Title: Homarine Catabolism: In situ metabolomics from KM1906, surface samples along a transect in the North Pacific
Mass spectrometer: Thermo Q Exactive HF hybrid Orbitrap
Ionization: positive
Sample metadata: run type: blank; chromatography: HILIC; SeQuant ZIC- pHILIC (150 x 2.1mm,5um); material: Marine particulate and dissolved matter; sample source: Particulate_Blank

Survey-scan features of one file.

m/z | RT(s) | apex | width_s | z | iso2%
174.113 | 135 | 2.9e4 | 56 | - | -
298.165 | 135 | 2.7e4 | 6 | - | -
226.211 | 135 | 2.6e4 | 34 | - | -
213.113 | 135 | 2.6e4 | 6 | - | -
199.097 | 135 | 2.4e4 | 6 | - | -
192.096 | 136 | 1.0e5 | 7 | - | -
315.301 | 136 | 9.3e4 | 11 | - | -
98.072 | 136 | 9.1e4 | 12 | - | -
164.107 | 136 | 7.7e4 | 20 | - | -
196.097 | 136 | 4.2e4 | 24 | - | -
358.235 | 136 | 3.5e4 | 30 | - | -
193.102 | 136 | 3.3e4 | 10 | - | -
127.087 | 136 | 3.2e4 | 44 | - | -
98.061 | 136 | 2.5e4 | 36 | - | -
135.097 | 137 | 9.8e4 | 9 | - | -
143.049 | 137 | 8.3e4 | 40 | - | -
96.056 | 137 | 5.6e4 | 12 | - | -
85.052 | 137 | 4.7e4 | 10 | - | -
180.045 | 137 | 4.3e4 | 29 | - | -
125.082 | 137 | 4.2e4 | 6 | - | -
107.061 | 137 | 3.6e4 | 13 | - | -
137.057 | 137 | 3.4e4 | 8 | - | -
139.076 | 137 | 3.3e4 | 31 | - | -
181.123 | 137 | 3.2e4 | 17 | - | -
330.264 | 137 | 2.9e4 | 42 | - | -
159.022 | 137 | 2.7e4 | 7 | - | -
166.046 | 138 | 1.0e5 | 25 | - | -
212.074 | 138 | 9.1e4 | 23 | - | -
313.177 | 138 | 5.1e4 | 23 | - | -
191.111 | 138 | 4.1e4 | 28 | - | -
278.995 | 138 | 4.0e4 | 36 | - | -
166.050 | 138 | 3.5e4 | 23 | - | -
396.037 | 138 | 3.3e4 | 62 | - | -
120.081 | 138 | 3.3e4 | 16 | - | -
138.055 | 138 | 2.7e4 | 13 | - | -
136.076 | 138 | 2.5e4 | 6 | - | -
106.066 | 138 | 2.5e4 | 12 | - | -
97.051 | 138 | 2.4e4 | 10 | - | -
127.073 | 139 | 9.7e4 | 36 | - | -
142.052 | 139 | 8.9e4 | 29 | - | -
170.118 | 139 | 8.3e4 | 24 | - | -
122.007 | 139 | 8.1e4 | 17 | - | -
181.031 | 139 | 7.8e4 | 14 | - | -
329.280 | 139 | 6.0e4 | 26 | - | -
275.091 | 139 | 5.5e4 | 30 | - | -
110.072 | 139 | 3.8e4 | 20 | - | -
120.056 | 139 | 3.7e4 | 9 | - | -
84.012 | 139 | 3.6e4 | 39 | - | -
182.033 | 139 | 3.2e4 | 37 | - | -
93.070 | 139 | 3.0e4 | 72 | - | -
99.092 | 139 | 3.0e4 | 99 | - | -
69.045 | 140 | 8.5e4 | 30 | - | -
165.071 | 140 | 6.2e4 | 29 | - | -
172.097 | 140 | 5.2e4 | 21 | - | -
116.002 | 140 | 2.7e4 | 6 | - | -
111.040 | 141 | 6.5e4 | 27 | - | -
103.051 | 141 | 6.2e4 | 31 | - | -
95.050 | 141 | 6.0e4 | 15 | - | -
160.181 | 141 | 5.6e4 | 21 | - | -
183.029 | 141 | 3.0e4 | 11 | - | -
162.985 | 141 | 2.8e4 | 44 | - | -
129.139 | 141 | 2.8e4 | 24 | - | -
184.038 | 141 | 2.5e4 | 18 | - | -
141.114 | 142 | 1.0e5 | 94 | - | -
188.128 | 142 | 6.3e4 | 24 | - | -
227.537 | 142 | 2.8e4 | 42 | - | -
163.033 | 142 | 2.7e4 | 14 | - | -
183.116 | 142 | 2.7e4 | 13 | - | -
101.108 | 143 | 2.7e4 | 10 | - | -
233.112 | 143 | 2.5e4 | 78 | - | -
242.223 | 144 | 5.2e4 | 37 | - | -
264.181 | 144 | 4.3e4 | 24 | - | -
73.533 | 144 | 3.9e4 | 46 | - | -
112.087 | 144 | 3.4e4 | 24 | - | -
84.056 | 144 | 3.0e4 | 16 | - | -
211.108 | 144 | 2.6e4 | 46 | - | -
318.112 | 145 | 6.4e4 | 30 | - | -
126.075 | 145 | 2.8e4 | 10 | - | -
126.066 | 145 | 2.5e4 | 41 | - | -
172.153 | 145 | 2.5e4 | 17 | - | -
149.014 | 145 | 5.2e4 | 125 | - | -
82.066 | 145 | 3.8e4 | 30 | - | -
64.017 | 146 | 2.8e4 | 57 | - | -
96.045 | 147 | 1.0e5 | 31 | - | -
89.072 | 148 | 5.7e4 | 29 | - | -
536.166 | 148 | 2.9e4 | 27 | - | -
82.538 | 149 | 6.3e4 | 26 | - | -
124.112 | 149 | 2.8e4 | 27 | - | -
138.091 | 149 | 2.5e4 | 60 | - | -
193.134 | 149 | 2.5e4 | 15 | - | -
235.913 | 150 | 4.9e4 | 19 | - | -
296.149 | 150 | 4.3e4 | 38 | - | -
83.015 | 150 | 3.1e4 | 36 | - | -
339.921 | 150 | 2.4e4 | 10 | - | -
233.915 | 151 | 5.7e4 | 21 | - | -
158.986 | 151 | 3.2e4 | 89 | - | -
103.956 | 151 | 3.0e4 | 63 | - | -
67.030 | 151 | 2.4e4 | 18 | - | -
122.007 | 152 | 8.0e4 | 22 | - | -
286.118 | 152 | 6.4e4 | 57 | - | -
148.073 | 153 | 2.8e4 | 11 | - | -
151.012 | 153 | 2.8e4 | 53 | - | -
236.074 | 154 | 2.5e4 | 42 | - | -
359.966 | 155 | 3.0e4 | 57 | - | -
100.040 | 155 | 2.6e4 | 6 | - | -
413.988 | 155 | 2.5e4 | 28 | - | -
357.967 | 156 | 4.5e4 | 136 | - | -
681.484 | 156 | 2.6e4 | 26 | - | -
109.076 | 156 | 2.6e4 | 94 | - | -
425.267 | 159 | 2.7e4 | 75 | - | -
141.114 | 160 | 9.2e4 | 11 | - | -
115.069 | 160 | 3.2e4 | 12 | - | -
94.546 | 163 | 9.5e4 | 19 | - | -
97.040 | 163 | 7.7e4 | 60 | - | -
278.203 | 167 | 2.7e4 | 16 | - | -
243.207 | 169 | 3.2e4 | 49 | - | -
181.107 | 169 | 8.1e4 | 31 | - | -
355.369 | 169 | 2.7e4 | 48 | - | -
82.066 | 169 | 2.5e4 | 42 | - | -
227.533 | 169 | 2.4e4 | 42 | - | -
334.310 | 170 | 2.7e4 | 36 | - | -
124.112 | 171 | 2.6e4 | 31 | - | -
181.122 | 171 | 2.5e4 | 6 | - | -
212.212 | 173 | 2.6e4 | 37 | - | -
276.125 | 174 | 3.7e4 | 20 | - | -
536.166 | 175 | 2.4e4 | 34 | - | -
235.098 | 176 | 5.7e4 | 19 | - | -
175.039 | 177 | 4.9e4 | 19 | - | -
234.064 | 177 | 3.9e4 | 20 | - | -
198.149 | 178 | 3.2e4 | 161 | - | -
257.153 | 178 | 3.0e4 | 24 | - | -
198.134 | 180 | 3.0e4 | 26 | - | -
141.114 | 182 | 9.1e4 | 35 | - | -
94.546 | 182 | 8.0e4 | 19 | - | -
116.071 | 182 | 7.6e4 | 64 | - | -
96.056 | 182 | 6.2e4 | 11 | - | -
120.056 | 182 | 4.9e4 | 7 | - | -
106.053 | 182 | 4.2e4 | 39 | - | -
70.041 | 183 | 3.1e4 | 16 | - | -
95.050 | 183 | 3.1e4 | 11 | - | -
226.165 | 183 | 2.9e4 | 34 | - | -
216.095 | 183 | 2.8e4 | 26 | - | -
127.064 | 184 | 5.6e4 | 17 | - | -
84.056 | 184 | 3.0e4 | 14 | - | -
148.112 | 185 | 3.2e4 | 34 | - | -
68.050 | 185 | 2.9e4 | 70 | - | -
312.229 | 187 | 3.1e4 | 54 | - | -
310.061 | 187 | 2.5e4 | 55 | - | -
97.051 | 187 | 2.5e4 | 8 | - | -
172.153 | 187 | 2.4e4 | 44 | - | -
437.346 | 189 | 2.6e4 | 67 | - | -
384.978 | 190 | 4.0e4 | 77 | - | -
335.978 | 190 | 2.4e4 | 37 | - | -
199.110 | 191 | 9.8e4 | 24 | - | -
111.081 | 191 | 2.8e4 | 36 | - | -
88.051 | 191 | 2.5e4 | 39 | - | -
94.547 | 192 | 6.6e4 | 4 | - | -
115.964 | 192 | 2.9e4 | 19 | - | -
138.066 | 192 | 2.6e4 | 51 | - | -
95.050 | 194 | 4.0e4 | 17 | - | -
291.106 | 194 | 3.3e4 | 65 | - | -
257.153 | 194 | 2.4e4 | 39 | - | -
158.137 | 194 | 2.4e4 | 95 | - | -
334.310 | 195 | 3.0e4 | 42 | - | -
384.146 | 196 | 2.4e4 | 28 | - | -
128.071 | 197 | 9.8e4 | 18 | - | -
126.075 | 197 | 2.6e4 | 70 | - | -
155.118 | 198 | 2.5e4 | 77 | - | -
227.528 | 199 | 2.6e4 | 41 | - | -
176.092 | 199 | 2.6e4 | 24 | - | -
94.547 | 202 | 5.5e4 | 6 | - | -
142.086 | 202 | 2.4e4 | 15 | - | -
93.045 | 203 | 4.1e4 | 45 | - | -
382.083 | 203 | 2.8e4 | 37 | - | -
369.429 | 203 | 2.6e4 | 15 | - | -
134.081 | 203 | 2.5e4 | 28 | - | -
590.064 | 204 | 4.1e4 | 10 | - | -
318.028 | 204 | 2.8e4 | 33 | - | -
125.096 | 204 | 2.4e4 | 79 | - | -
73.077 | 205 | 9.1e4 | 11 | - | -
203.184 | 206 | 2.6e4 | 32 | - | -
396.916 | 207 | 4.2e4 | 96 | - | -
275.277 | 207 | 2.5e4 | 36 | - | -
239.149 | 208 | 2.9e4 | 66 | - | -
196.097 | 208 | 2.4e4 | 9 | - | -
270.134 | 209 | 7.1e4 | 43 | - | -
316.285 | 209 | 2.9e4 | 164 | - | -
170.078 | 210 | 7.2e4 | 22 | - | -
400.992 | 210 | 3.7e4 | 9 | - | -
115.964 | 210 | 2.8e4 | 123 | - | -
154.077 | 211 | 7.3e4 | 21 | - | -
152.068 | 212 | 4.2e4 | 21 | - | -
170.100 | 212 | 3.2e4 | 69 | - | -
227.201 | 212 | 2.5e4 | 51 | - | -
359.205 | 213 | 3.1e4 | 76 | - | -
169.122 | 213 | 2.5e4 | 14 | - | -
117.111 | 214 | 2.7e4 | 165 | - | -
211.108 | 214 | 2.6e4 | 107 | - | -
170.154 | 214 | 2.5e4 | 49 | - | -
172.091 | 216 | 9.5e4 | 19 | - | -
